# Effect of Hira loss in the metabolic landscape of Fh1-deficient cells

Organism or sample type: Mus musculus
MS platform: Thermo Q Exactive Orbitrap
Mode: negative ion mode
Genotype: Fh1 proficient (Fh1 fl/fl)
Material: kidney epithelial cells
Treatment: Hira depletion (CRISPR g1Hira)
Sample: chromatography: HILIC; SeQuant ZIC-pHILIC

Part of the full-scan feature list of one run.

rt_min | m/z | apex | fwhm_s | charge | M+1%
0.68 | 101.061 | 2.2e6 | 12 | - | -
0.70 | 172.958 | 1.6e6 | 58 | - | -
0.90 | 101.061 | 2.0e6 | 13 | - | -
1.04 | 101.061 | 2.0e6 | 6 | - | -
1.19 | 101.061 | 2.0e6 | 5 | - | -
1.19 | 170.997 | 1.6e6 | 64 | 1 | 4
1.29 | 473.284 | 1.8e7 | 7 | 1 | 32
1.29 | 535.285 | 1.3e6 | 8 | 1 | 34
1.33 | 283.265 | 4.4e6 | 9 | 1 | 19
1.35 | 298.944 | 1.6e7 | 7 | 1 | 4
1.35 | 281.249 | 4.2e6 | 10 | 1 | 20
1.37 | 255.234 | 8.1e6 | 9 | 1 | 17
1.37 | 253.218 | 2.2e6 | 9 | 1 | 17
1.37 | 790.526 | 2.0e6 | 16 | 1 | 51
1.37 | 251.096 | 1.8e6 | 6 | 1 | 10
1.37 | 269.132 | 1.5e6 | 7 | 1 | 24
1.39 | 388.156 | 9.0e6 | 13 | 1 | 25
1.39 | 293.177 | 5.6e6 | 8 | 1 | 16
1.39 | 277.181 | 3.9e6 | 7 | 1 | 19
1.41 | 792.542 | 3.7e6 | 16 | 1 | 48
1.41 | 818.557 | 2.9e6 | 17 | 1 | 46
1.41 | 365.140 | 1.5e6 | 8 | 1 | 24
1.43 | 395.245 | 2.4e7 | 10 | 1 | 24
1.43 | 269.140 | 1.3e6 | 7 | 1 | 13
1.45 | 353.050 | 2.5e6 | 7 | 1 | 21
1.45 | 458.241 | 1.7e6 | 12 | 1 | 25
1.45 | 393.229 | 1.5e6 | 12 | 1 | 25
1.45 | 820.572 | 1.5e6 | 17 | 1 | 42
1.50 | 101.061 | 2.0e6 | 22 | - | -
1.50 | 282.099 | 1.5e6 | 13 | 1 | 15
1.52 | 339.182 | 3.2e6 | 8 | 1 | 20
1.52 | 556.327 | 1.6e6 | 9 | 1 | 27
1.52 | 239.093 | 1.3e6 | 7 | 1 | 13
1.54 | 238.109 | 2.6e6 | 20 | 1 | 12
1.54 | 243.172 | 1.5e6 | 5 | - | -
1.56 | 237.125 | 3.6e6 | 20 | 1 | 14
1.58 | 129.056 | 2.1e7 | 5 | 1 | 6
1.58 | 217.066 | 3.3e6 | 3 | - | -
1.58 | 202.109 | 2.8e6 | 3 | - | -
1.58 | 220.065 | 2.2e6 | 3 | - | -
1.58 | 160.044 | 1.7e6 | 5 | - | -
1.58 | 236.093 | 1.6e6 | 5 | - | -
1.58 | 199.062 | 1.5e6 | 6 | - | -
1.60 | 190.055 | 1.0e7 | 5 | - | -
1.62 | 183.083 | 2.7e8 | 8 | 1 | 10
1.62 | 182.076 | 1.0e7 | 8 | - | -
1.62 | 367.173 | 4.3e6 | 6 | 1 | 17
1.62 | 140.072 | 4.2e6 | 7 | 1 | 9
1.62 | 178.051 | 3.3e6 | 8 | 1 | 10
1.62 | 184.062 | 2.0e6 | 21 | 1 | 10
1.62 | 157.051 | 1.3e6 | 21 | - | -
1.62 | 215.057 | 1.3e6 | 21 | 1 | 15
1.64 | 147.030 | 1.4e6 | 20 | - | -
1.64 | 176.039 | 1.3e6 | 9 | - | -
1.68 | 402.194 | 4.1e6 | 8 | 1 | 18
1.70 | 218.104 | 4.0e7 | 9 | 1 | 10
1.70 | 437.215 | 3.1e6 | 7 | 1 | 22
1.70 | 281.100 | 1.3e6 | 10 | - | -
1.70 | 187.007 | 1.3e6 | 15 | - | -
1.73 | 353.050 | 2.5e6 | 29 | 1 | 18
1.77 | 169.099 | 2.3e6 | 25 | 1 | 9
1.77 | 101.061 | 2.0e6 | 19 | - | -
1.83 | 139.007 | 1.9e6 | 29 | - | -
1.85 | 170.997 | 2.4e6 | 27 | 1 | 4
1.91 | 75.009 | 2.0e7 | 3 | - | -
1.99 | 75.008 | 3.7e7 | 5 | 1 | 3
1.99 | 172.958 | 1.8e6 | 24 | - | -
2.03 | 75.009 | 4.5e7 | 7 | 1 | 3
2.08 | 101.061 | 2.0e6 | 5 | - | -
2.12 | 75.009 | 6.3e7 | 9 | 1 | 2
2.20 | 75.009 | 6.3e7 | 15 | 1 | 0
2.22 | 143.108 | 1.9e6 | 16 | - | -
2.24 | 101.061 | 2.2e6 | 12 | - | -
2.24 | 91.022 | 1.9e6 | 7 | - | -
2.36 | 188.987 | 1.5e6 | 6 | 1 | 7
2.39 | 143.108 | 2.1e6 | 285 | - | -
2.39 | 93.035 | 1.3e6 | 15 | - | -
2.41 | 91.022 | 2.1e6 | 95 | - | -
2.43 | 75.009 | 2.3e7 | 4 | - | -
2.45 | 129.056 | 3.0e6 | 7 | 1 | 7
2.47 | 213.056 | 2.3e6 | 9 | 1 | 14
2.47 | 255.234 | 1.6e6 | 23 | 1 | 20
2.53 | 238.109 | 2.0e6 | 22 | 1 | 13
2.53 | 154.088 | 1.5e6 | 7 | 1 | 9
2.55 | 237.125 | 6.9e6 | 6 | 1 | 12
2.55 | 333.078 | 2.6e6 | 5 | 1 | 19
2.55 | 171.067 | 2.6e6 | 3 | 1 | 9
2.55 | 241.072 | 2.0e6 | 6 | 1 | 10
2.57 | 183.083 | 6.5e8 | 3 | 1 | 10
2.57 | 353.050 | 7.2e7 | 3 | 1 | 22
2.57 | 182.076 | 2.5e7 | 3 | - | -
2.57 | 139.093 | 1.5e7 | 3 | - | -
2.57 | 178.051 | 7.7e6 | 3 | 1 | 8
2.57 | 190.055 | 4.7e6 | 3 | - | -
2.57 | 115.040 | 4.2e6 | 5 | - | -
2.57 | 101.061 | 3.1e6 | 18 | - | -
2.57 | 157.051 | 2.9e6 | 5 | 1 | 10
2.57 | 121.041 | 2.8e6 | 3 | - | -
2.57 | 199.061 | 2.4e6 | 5 | 1 | 5
2.57 | 134.047 | 2.2e6 | 5 | - | -
2.57 | 121.030 | 1.8e6 | 47 | 1 | 6
2.57 | 162.903 | 1.7e6 | 3 | - | -
2.57 | 155.035 | 1.6e6 | 5 | - | -
2.57 | 87.045 | 1.4e6 | 66 | - | -
2.59 | 143.035 | 1.9e6 | 5 | - | -
2.61 | 248.974 | 1.4e6 | 75 | - | -
2.65 | 168.067 | 1.0e7 | 7 | 1 | 9
2.65 | 345.127 | 1.4e6 | 5 | 1 | 17
2.84 | 101.061 | 2.1e6 | 10 | - | -
2.86 | 87.009 | 1.2e7 | 9 | 1 | 3
2.90 | 218.104 | 3.2e7 | 9 | 1 | 10
2.90 | 437.215 | 3.6e6 | 7 | 1 | 19
2.90 | 281.100 | 2.7e6 | 9 | 1 | 9
2.92 | 347.147 | 1.5e6 | 12 | 1 | 16
2.92 | 129.039 | 1.3e6 | 13 | - | -
3.02 | 89.024 | 7.5e6 | 14 | - | -
3.02 | 101.061 | 2.1e6 | 15 | - | -
3.04 | 110.976 | 2.0e6 | 7 | - | -
3.11 | 94.981 | 2.5e6 | 63 | - | -
3.11 | 190.072 | 1.4e6 | 10 | 1 | 8
3.13 | 166.018 | 4.9e6 | 9 | 1 | 4
3.19 | 89.024 | 1.9e7 | 12 | 1 | 3
3.25 | 82.954 | 1.6e6 | 5 | - | -
3.27 | 160.062 | 2.2e6 | 12 | 1 | 8
3.27 | 112.052 | 1.5e6 | 8 | 1 | 4
3.29 | 181.051 | 2.3e6 | 12 | 1 | 10
3.31 | 82.954 | 1.4e6 | 6 | - | -
3.33 | 89.025 | 4.4e7 | 6 | - | -
3.33 | 94.981 | 2.4e6 | 6 | - | -
3.38 | 101.061 | 2.2e6 | 13 | - | -
3.38 | 170.997 | 2.1e6 | 48 | 1 | 6
3.38 | 157.124 | 1.9e6 | 27 | - | -
3.42 | 89.025 | 6.0e7 | 7 | 1 | 3
3.42 | 187.042 | 1.4e7 | 10 | 1 | 6
3.42 | 186.046 | 3.3e6 | 10 | 1 | 8
3.44 | 302.001 | 3.2e6 | 46 | - | -
3.44 | 147.045 | 1.5e6 | 5 | 1 | 9
3.46 | 89.025 | 5.3e7 | 6 | 1 | 3
3.46 | 170.997 | 2.8e6 | 19 | 1 | 4
3.46 | 338.038 | 2.3e6 | 8 | 1 | 11
3.46 | 140.072 | 1.6e6 | 49 | - | -
3.48 | 164.072 | 8.5e7 | 9 | 1 | 9
3.48 | 129.039 | 3.6e6 | 23 | - | -
3.48 | 139.007 | 2.8e6 | 22 | 1 | 5
3.50 | 101.061 | 2.1e6 | 17 | - | -
3.58 | 89.025 | 1.3e7 | 6 | - | -
3.58 | 146.046 | 5.9e6 | 22 | 1 | 5
3.60 | 135.067 | 2.9e6 | 12 | 1 | 4
3.60 | 115.077 | 2.4e6 | 23 | - | -
3.69 | 94.981 | 3.3e6 | 34 | - | -
3.69 | 129.039 | 3.1e6 | 17 | - | -
3.81 | 146.966 | 2.4e6 | 6 | - | -
3.83 | 131.091 | 1.9e6 | 8 | - | -
3.89 | 146.966 | 2.6e6 | 6 | - | -
3.89 | 235.954 | 1.4e6 | 16 | - | -
3.98 | 130.087 | 9.1e7 | 14 | 1 | 6
4.00 | 115.077 | 2.6e6 | 169 | - | -
4.02 | 217.083 | 2.5e6 | 18 | 1 | 11
4.02 | 101.061 | 2.0e6 | 6 | - | -
4.02 | 339.124 | 1.7e6 | 17 | 1 | 19
4.02 | 128.032 | 1.6e6 | 7 | - | -
4.02 | 111.020 | 1.3e6 | 6 | - | -
4.06 | 128.036 | 2.5e8 | 16 | 1 | 5
4.08 | 257.079 | 3.9e6 | 13 | 1 | 12
4.08 | 302.001 | 3.3e6 | 20 | - | -
4.08 | 157.124 | 1.9e6 | 66 | - | -
4.10 | 155.010 | 2.4e6 | 15 | - | -
4.10 | 111.020 | 1.9e6 | 10 | 1 | 6
4.10 | 128.040 | 1.6e6 | 13 | - | -
4.25 | 148.044 | 2.1e6 | 6 | - | -
4.27 | 101.061 | 2.2e6 | 14 | - | -
4.27 | 91.022 | 1.9e6 | 49 | - | -
4.29 | 166.055 | 1.3e7 | 255 | - | -
4.31 | 238.109 | 1.6e6 | 147 | 1 | 15
4.33 | 131.091 | 4.8e6 | 12 | 1 | 3
4.33 | 237.125 | 2.3e6 | 52 | 1 | 12
4.35 | 187.073 | 3.6e6 | 21 | 1 | 8
4.35 | 115.004 | 2.8e6 | 12 | 1 | 5
4.39 | 148.044 | 6.3e6 | 8 | - | -
4.39 | 94.981 | 2.7e6 | 30 | - | -
4.39 | 116.035 | 1.5e6 | 15 | - | -
4.41 | 131.091 | 3.8e6 | 8 | - | -
4.46 | 146.046 | 3.4e7 | 24 | 1 | 6
4.48 | 320.012 | 1.3e6 | 20 | 1 | 11
4.54 | 124.992 | 2.4e6 | 17 | 1 | 2
4.56 | 189.041 | 2.8e6 | 22 | 1 | 7
4.60 | 148.044 | 3.9e7 | 14 | 1 | 0
4.60 | 322.010 | 4.9e6 | 15 | - | -
4.60 | 170.997 | 3.2e6 | 129 | - | -
4.60 | 149.047 | 2.1e6 | 13 | 1 | 2
4.62 | 203.068 | 2.1e6 | 17 | 1 | 8
4.64 | 139.007 | 3.6e6 | 43 | 1 | 3
4.64 | 101.061 | 2.1e6 | 17 | - | -
4.71 | 101.061 | 2.0e6 | 5 | - | -
4.79 | 101.061 | 2.1e6 | 8 | - | -
4.89 | 414.171 | 1.4e6 | 15 | 1 | 20
4.89 | 377.049 | 1.4e6 | 16 | 1 | 15
4.91 | 203.083 | 1.7e7 | 16 | 1 | 11
4.91 | 101.061 | 2.1e6 | 14 | - | -
5.03 | 157.026 | 2.6e6 | 29 | 1 | 6
